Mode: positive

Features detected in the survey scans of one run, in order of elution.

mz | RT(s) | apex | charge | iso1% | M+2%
142.997 | 923 | 8.2e1 | - | - | -
679.693 | 923 | 5.0e1 | - | - | -
462.412 | 924 | 1.8e2 | - | - | -
642.579 | 924 | 1.4e2 | - | - | -
557.481 | 924 | 1.2e2 | - | - | -
435.375 | 924 | 1.2e2 | - | - | -
658.514 | 924 | 1.1e2 | - | - | -
568.478 | 924 | 1.0e2 | - | - | -
582.492 | 924 | 9.3e1 | - | - | -
649.648 | 924 | 8.1e1 | - | - | -
687.666 | 924 | 5.0e1 | - | - | -
744.562 | 924 | 4.9e1 | - | - | -
667.695 | 924 | 4.5e1 | - | - | -
370.344 | 924 | 4.5e1 | - | - | -
141.991 | 924 | 1.4e2 | - | - | -
489.427 | 924 | 1.3e2 | - | - | -
471.480 | 924 | 1.1e2 | - | - | -
459.369 | 924 | 9.6e1 | - | - | -
458.380 | 924 | 6.7e1 | - | - | -
692.685 | 924 | 6.4e1 | - | - | -
582.596 | 925 | 1.9e2 | - | - | -
423.364 | 925 | 1.3e2 | - | - | -
613.548 | 925 | 9.4e1 | - | - | -
631.596 | 925 | 8.9e1 | - | - | -
432.364 | 925 | 6.5e1 | - | - | -
302.904 | 925 | 5.0e1 | - | - | -
582.589 | 925 | 1.9e2 | - | - | -
440.428 | 925 | 1.7e2 | - | - | -
141.965 | 925 | 1.6e2 | - | - | -
527.541 | 925 | 1.3e2 | - | - | -
284.919 | 925 | 1.0e2 | - | - | -
486.407 | 925 | 9.0e1 | - | - | -
472.485 | 925 | 8.2e1 | - | - | -
444.459 | 925 | 7.1e1 | - | - | -
487.516 | 925 | 4.4e1 | - | - | -
678.264 | 925 | 4.1e1 | - | - | -
628.563 | 926 | 1.7e2 | - | - | -
619.597 | 926 | 1.3e2 | - | - | -
554.467 | 926 | 1.2e2 | - | - | -
439.406 | 926 | 1.0e2 | - | - | -
527.438 | 926 | 8.3e1 | - | - | -
513.421 | 926 | 8.0e1 | - | - | -
746.563 | 926 | 6.5e1 | - | - | -
427.409 | 926 | 6.3e1 | - | - | -
716.713 | 926 | 4.2e1 | - | - | -
648.647 | 926 | 1.7e2 | - | - | -
491.438 | 926 | 1.6e2 | - | - | -
571.494 | 926 | 1.4e2 | - | - | -
426.409 | 926 | 1.2e2 | - | - | -
541.554 | 926 | 1.1e2 | - | - | -
626.568 | 926 | 1.1e2 | 1 | 62 | -
460.395 | 926 | 1.0e2 | - | - | -
499.404 | 926 | 7.9e1 | - | - | -
651.658 | 926 | 7.6e1 | - | - | -
146.988 | 926 | 6.8e1 | - | - | -
702.685 | 926 | 6.7e1 | - | - | -
714.677 | 926 | 5.0e1 | - | - | -
691.680 | 926 | 5.0e1 | - | - | -
256.273 | 926 | 4.6e1 | - | - | -
440.365 | 927 | 1.5e2 | - | - | -
686.654 | 927 | 1.0e2 | - | - | -
700.668 | 927 | 9.4e1 | - | - | -
643.598 | 927 | 7.8e1 | - | - | -
401.297 | 927 | 7.8e1 | - | - | -
414.414 | 927 | 6.1e1 | - | - | -
577.554 | 927 | 2.1e2 | - | - | -
542.466 | 927 | 2.0e2 | - | - | -
674.658 | 927 | 1.3e2 | - | - | -
688.663 | 927 | 9.8e1 | 1 | 47 | -
631.604 | 927 | 9.3e1 | - | - | -
597.508 | 927 | 7.3e1 | - | - | -
407.341 | 927 | 7.1e1 | - | - | -
158.974 | 927 | 6.0e1 | - | - | -
671.637 | 927 | 5.9e1 | - | - | -
430.449 | 927 | 5.2e1 | - | - | -
393.320 | 927 | 5.1e1 | - | - | -
794.580 | 928 | 1.9e2 | 1 | 61 | -
615.524 | 928 | 1.8e2 | - | - | -
624.643 | 928 | 1.8e2 | - | - | -
640.584 | 928 | 1.2e2 | - | - | -
271.282 | 928 | 1.1e2 | - | - | -
629.585 | 928 | 9.3e1 | - | - | -
501.424 | 928 | 7.6e1 | - | - | -
381.331 | 928 | 4.2e1 | - | - | -
658.507 | 928 | 1.1e2 | - | - | -
472.388 | 928 | 7.4e1 | - | - | -
415.312 | 928 | 5.6e1 | - | - | -
724.665 | 928 | 4.6e1 | - | - | -
302.908 | 928 | 4.6e1 | - | - | -
418.343 | 928 | 4.5e1 | - | - | -
341.288 | 928 | 4.2e1 | - | - | -
436.394 | 929 | 1.6e2 | - | - | -
607.597 | 929 | 1.4e2 | - | - | -
445.349 | 929 | 1.2e2 | - | - | -
411.366 | 929 | 9.7e1 | - | - | -
394.353 | 929 | 7.4e1 | - | - | -
673.646 | 929 | 6.4e1 | - | - | -
327.273 | 929 | 4.6e1 | - | - | -
503.436 | 929 | 1.3e2 | - | - | -
475.407 | 929 | 1.2e2 | - | - | -
